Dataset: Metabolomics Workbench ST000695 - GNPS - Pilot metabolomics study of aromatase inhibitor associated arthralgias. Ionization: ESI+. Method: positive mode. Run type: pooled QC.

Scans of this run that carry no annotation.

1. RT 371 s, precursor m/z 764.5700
ProductMz: 184.0731 337.2701 339.2904 623.5022 705.5947 706.5381 706.5898
height: 99 4 5 100 3 43 10

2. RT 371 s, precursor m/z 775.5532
ProductMz: 86.0978 184.0731 185.0772 444.2093 450.2943 476.3010 478.3357 522.5277 623.4844 623.5231 635.4310 684.4491 684.4952 706.6300 716.5444 717.5690 717.5910 717.6033 732.5540 733.5390 744.5661 746.0099 754.5397 768.5291 775.5590
height: 1 13 4 1 2 2 3 4 2 2 1 1 1 2 2 14 2 8 6 5 3 1 1 1 100

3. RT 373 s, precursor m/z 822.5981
ProductMz: 125.0018 184.0740 623.5076 764.5551 806.5660 807.5657 820.5944 822.5945
height: 1 17 1 18 6 1 1 100

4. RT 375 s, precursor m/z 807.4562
ProductMz: 86.0984 125.0005 184.0733 185.0762 804.9734
height: 3 6 100 39 15

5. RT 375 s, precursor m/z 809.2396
ProductMz: 125.0000 184.0732 185.0765 186.0774 794.5660 806.5670 807.5727
height: 3 100 22 11 6 6 4

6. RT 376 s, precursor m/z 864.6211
ProductMz: 184.0732 806.5652 864.6171
height: 10 100 13

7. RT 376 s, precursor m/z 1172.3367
ProductMz: 184.0726 717.5760 718.5923 719.5669 720.5940 732.5560 744.5351 745.4630 755.5778 756.5529 756.5986 758.5692 759.5574 759.5922 770.5596 770.5851 771.5964 780.5540 780.5983 781.5428 781.5687 782.5664 783.5693 784.5739 804.5458 805.5537 805.5820 806.5647 807.5509 807.5870 808.5859 814.0490 820.5120 828.5668 829.5540 1172.3312
height: 18 3 11 5 4 10 3 7 4 5 6 53 5 4 18 6 5 33 3 4 4 100 27 14 75 5 4 49 6 6 3 4 3 5 4 85

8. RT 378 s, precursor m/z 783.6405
ProductMz: 86.0981 125.0003 184.0729 184.9615 185.0756 496.3384 497.3403 781.0544
height: 4 9 100 6 38 3 3 18

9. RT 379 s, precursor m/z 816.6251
ProductMz: 184.0731 758.5665 782.5649 783.5717
height: 16 100 4 4

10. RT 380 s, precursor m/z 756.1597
ProductMz: 184.0737 185.0775 733.5345
height: 100 7 2

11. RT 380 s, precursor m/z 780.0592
ProductMz: 184.0737 185.0769 597.4880 721.4764 758.5680 759.5711 760.5741
height: 54 6 4 4 70 100 49

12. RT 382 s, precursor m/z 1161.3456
ProductMz: 184.0730 758.5662 759.5691 780.5482 781.5555 782.5668 783.5687 804.5481 805.5497 806.5660 1161.3320
height: 10 77 12 6 5 100 13 3 3 12 6

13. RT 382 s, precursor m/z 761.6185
ProductMz: 125.0000 184.0734 185.0764 186.0779 187.0803 759.1294
height: 2 100 48 35 5 5

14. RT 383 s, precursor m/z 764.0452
ProductMz: 184.0729 579.5317 623.5017
height: 4 23 100

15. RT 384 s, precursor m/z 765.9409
ProductMz: 184.0733 579.5347 580.5352 623.4982 624.5040 625.5106 732.5570 748.5457 756.5533 758.5660
height: 28 41 39 8 100 17 5 5 5 8

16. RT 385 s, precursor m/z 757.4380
ProductMz: 184.0725 185.0758 502.3384
height: 100 11 2

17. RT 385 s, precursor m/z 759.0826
ProductMz: 86.0981 125.0008 184.0736 185.0762 496.3390 756.1317 757.1266
height: 4 8 100 14 2 4 3

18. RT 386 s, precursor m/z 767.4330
ProductMz: 184.0741 758.5673 759.5723
height: 22 100 53

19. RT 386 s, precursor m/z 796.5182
ProductMz: 184.0729 579.5340 580.5369 607.5469 737.4515 779.5621 782.5591 783.5688 784.5800 786.5931
height: 38 16 100 3 29 13 3 3 8 2

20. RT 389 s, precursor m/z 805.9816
ProductMz: 184.0733 185.0768 623.5003 747.4891 747.5718 758.5671 759.5753 760.5756 783.5693 784.5829 785.5857 786.5900
height: 93 6 7 7 6 5 6 3 2 82 100 27

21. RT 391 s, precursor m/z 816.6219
ProductMz: 184.0735 758.5680 808.5792 816.6124
height: 15 100 7 22

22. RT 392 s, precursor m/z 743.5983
ProductMz: 184.0734 601.5142 602.5223 743.5987
height: 33 6 79 100

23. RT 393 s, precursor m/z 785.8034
ProductMz: 86.0980 125.0004 184.0733 184.9622 185.0760 602.5182 783.0657
height: 4 8 100 5 38 2 19

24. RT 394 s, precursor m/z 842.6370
ProductMz: 184.0735 784.5829 842.6370
height: 12 100 15

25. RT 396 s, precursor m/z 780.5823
ProductMz: 184.0738 185.0765 575.4983 597.4837 721.4723 758.5676 759.5703 760.5698
height: 69 4 2 9 10 100 87 4

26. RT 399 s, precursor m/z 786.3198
ProductMz: 125.0000 184.0733 185.0764 186.0776 784.0624
height: 3 100 32 11 5

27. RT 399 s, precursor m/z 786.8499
ProductMz: 124.9999 184.0733 185.0765 186.0777 772.5825 784.0637 784.5809
height: 3 100 39 15 5 7 6

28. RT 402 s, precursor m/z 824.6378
ProductMz: 184.0737 766.5736
height: 19 100

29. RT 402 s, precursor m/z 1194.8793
ProductMz: 184.0728 734.5621 735.5568 758.5771 759.5659 760.5604 766.5737 767.5741 768.5819 769.5766 772.5871 773.5768 784.5834 785.5883 786.5856 786.6088 787.5936 792.5948 793.5871 794.5626 795.5685 796.5541 796.5935 806.5509 806.5834 807.5565 808.5908 809.5817 810.5942 811.6037 812.6024 819.6177 832.5711 834.5800 834.6133 836.6062
height: 28 21 6 13 23 9 17 8 12 6 46 13 100 97 37 12 14 9 13 6 9 6 16 7 11 7 34 21 78 49 12 9 9 7 8 7

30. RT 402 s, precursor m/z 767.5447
ProductMz: 184.0734 185.0762 527.3298 625.5208 626.5214 734.5698 765.1117
height: 100 15 3 3 45 3 3

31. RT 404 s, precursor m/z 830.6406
ProductMz: 184.0732 647.4962 771.4852 772.5819 830.6348
height: 13 4 5 100 18

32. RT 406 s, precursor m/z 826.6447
ProductMz: 184.0733 768.5875 826.6420
height: 14 100 25

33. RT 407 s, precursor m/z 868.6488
ProductMz: 184.0727 810.5970 868.6501
height: 10 100 17

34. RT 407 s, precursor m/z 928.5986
ProductMz: 184.0733 734.5676 928.5934
height: 11 100 23

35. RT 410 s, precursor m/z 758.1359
ProductMz: 124.9990 184.0735 185.0755
height: 2 100 3

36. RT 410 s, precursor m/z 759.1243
ProductMz: 125.0000 184.0733 185.0759
height: 2 100 11

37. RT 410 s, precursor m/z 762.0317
ProductMz: 86.0980 124.9999 184.0732 185.0764 759.1409
height: 3 5 100 24 3

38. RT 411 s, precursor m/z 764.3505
ProductMz: 184.0732 185.0762 186.0775 187.0802 188.0811 579.5353 623.5078 749.5915 760.5628 760.5903 761.5778 762.1359 762.1688 762.5855
height: 100 48 38 12 4 34 4 4 5 8 8 5 4 4

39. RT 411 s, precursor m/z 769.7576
ProductMz: 184.0731 185.0761 628.5342 760.5817 761.5854 762.5845
height: 50 8 6 100 98 12

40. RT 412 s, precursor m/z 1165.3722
ProductMz: 184.0731 734.5710 735.5597 742.5770 760.5797 761.5866 762.5847 768.5845 782.5779 783.5646 784.5820 786.6046 787.5987 794.6078 808.5784 809.5972 810.5969 811.6026 834.6136 836.6173 1165.3586
height: 11 3 2 3 100 24 5 3 4 4 5 4 3 3 4 3 42 6 3 2 12
